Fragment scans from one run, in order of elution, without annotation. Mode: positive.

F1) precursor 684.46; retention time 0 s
strong (>30%): 358.88 429.23
medium (5-30%): 325.18 341.21 355.27
weak (<5%): 269.07 285.07 342.94

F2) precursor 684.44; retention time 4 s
strong (>30%): 358.86 429.26
medium (5-30%): 325.08 341.14 355.24
weak (<5%): 269.14 445.20

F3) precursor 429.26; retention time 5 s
strong (>30%): 358.93
medium (5-30%): 341.25 358.30
weak (<5%): 343.11

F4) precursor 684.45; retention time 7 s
strong (>30%): 358.85 429.22
medium (5-30%): 325.19 341.15 355.21
weak (<5%): 269.08 285.03 298.98 445.28

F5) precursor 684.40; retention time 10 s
strong (>30%): 359.03 429.23
medium (5-30%): 325.16 341.19 355.26 358.41
weak (<5%): 269.08 285.14 342.92 445.24

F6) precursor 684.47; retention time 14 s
strong (>30%): 359.07 429.22
medium (5-30%): 325.14 341.17 355.18 358.39
weak (<5%): 269.08 285.16

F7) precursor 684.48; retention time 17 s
strong (>30%): 358.99 429.23
medium (5-30%): 325.07 341.22 355.19 358.34
weak (<5%): 269.01 285.10 342.92

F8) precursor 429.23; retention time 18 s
strong (>30%): 358.93
medium (5-30%): 341.14 358.30
weak (<5%): 343.09

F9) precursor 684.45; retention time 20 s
strong (>30%): 358.95 429.22
medium (5-30%): 325.09 341.16 355.18 358.27
weak (<5%): 269.10

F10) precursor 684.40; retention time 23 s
strong (>30%): 359.04 429.23
medium (5-30%): 325.16 341.14 355.21 358.31
weak (<5%): 268.98 285.10 342.99 445.30

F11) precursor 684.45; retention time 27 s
strong (>30%): 358.95 429.32
medium (5-30%): 325.18 341.14 355.18
weak (<5%): 269.13 342.94 445.28

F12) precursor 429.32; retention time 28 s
strong (>30%): 358.92
medium (5-30%): 341.16 358.30
weak (<5%): 343.12

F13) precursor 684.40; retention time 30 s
strong (>30%): 358.85 429.26
medium (5-30%): 325.15 341.22 355.27
weak (<5%): 269.12 285.07 342.91

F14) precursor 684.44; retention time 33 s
strong (>30%): 358.97 429.32
medium (5-30%): 325.10 341.16 355.20
weak (<5%): 269.08 285.12 298.93 343.02 445.29

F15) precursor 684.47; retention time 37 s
strong (>30%): 358.96 429.24
medium (5-30%): 325.18 341.13 355.28
weak (<5%): 269.09 285.11 358.28

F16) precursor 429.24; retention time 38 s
strong (>30%): 358.95
medium (5-30%): 341.18 358.27
weak (<5%): 343.08

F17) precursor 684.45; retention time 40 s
strong (>30%): 359.08 429.32
medium (5-30%): 325.17 341.15 355.27 358.47
weak (<5%): 269.11 285.10

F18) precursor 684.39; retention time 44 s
strong (>30%): 358.86 429.24
medium (5-30%): 325.07 341.13 355.26
weak (<5%): 269.05 285.10 299.06

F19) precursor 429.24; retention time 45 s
strong (>30%): 358.94
medium (5-30%): 341.23 358.30
weak (<5%): 343.10

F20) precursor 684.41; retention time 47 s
strong (>30%): 359.12 429.25
medium (5-30%): 325.19 341.16 355.20 358.42
weak (<5%): 269.12 285.04 298.94

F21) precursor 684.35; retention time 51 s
strong (>30%): 359.06 429.24
medium (5-30%): 325.13 341.16 355.30 358.35
weak (<5%): 269.10 285.14

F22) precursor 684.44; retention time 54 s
strong (>30%): 359.02 429.23
medium (5-30%): 325.17 341.14 355.22 358.35
weak (<5%): 269.08 285.10 299.01 343.04

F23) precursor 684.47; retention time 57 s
strong (>30%): 358.87 429.23
medium (5-30%): 325.20 341.19 355.27
weak (<5%): 269.02 285.00 299.02 445.24

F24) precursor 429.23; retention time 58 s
strong (>30%): 358.95
medium (5-30%): 341.17 358.27
weak (<5%): 343.16

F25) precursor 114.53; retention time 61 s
strong (>30%): 93.96
medium (5-30%): 72.93 86.83 95.88 96.85 102.52
weak (<5%): 68.88 104.84

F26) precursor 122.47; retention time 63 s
strong (>30%): 101.89 110.22 110.82
weak (<5%): 122.26

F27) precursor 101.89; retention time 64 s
strong (>30%): 90.33 99.19
medium (5-30%): 81.41
weak (<5%): 102.01

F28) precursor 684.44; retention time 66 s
strong (>30%): 358.86 429.22
medium (5-30%): 325.17 341.13 355.29
weak (<5%): 269.04 299.00 445.25

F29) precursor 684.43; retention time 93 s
strong (>30%): 359.02 429.30
medium (5-30%): 325.16 341.14 355.26 358.36
weak (<5%): 269.01 285.02

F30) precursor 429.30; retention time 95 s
strong (>30%): 358.99
medium (5-30%): 341.13 358.38
weak (<5%): 342.98

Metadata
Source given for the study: Cudrania tricuspidata
Project: Cudrania Other Instrument
Repository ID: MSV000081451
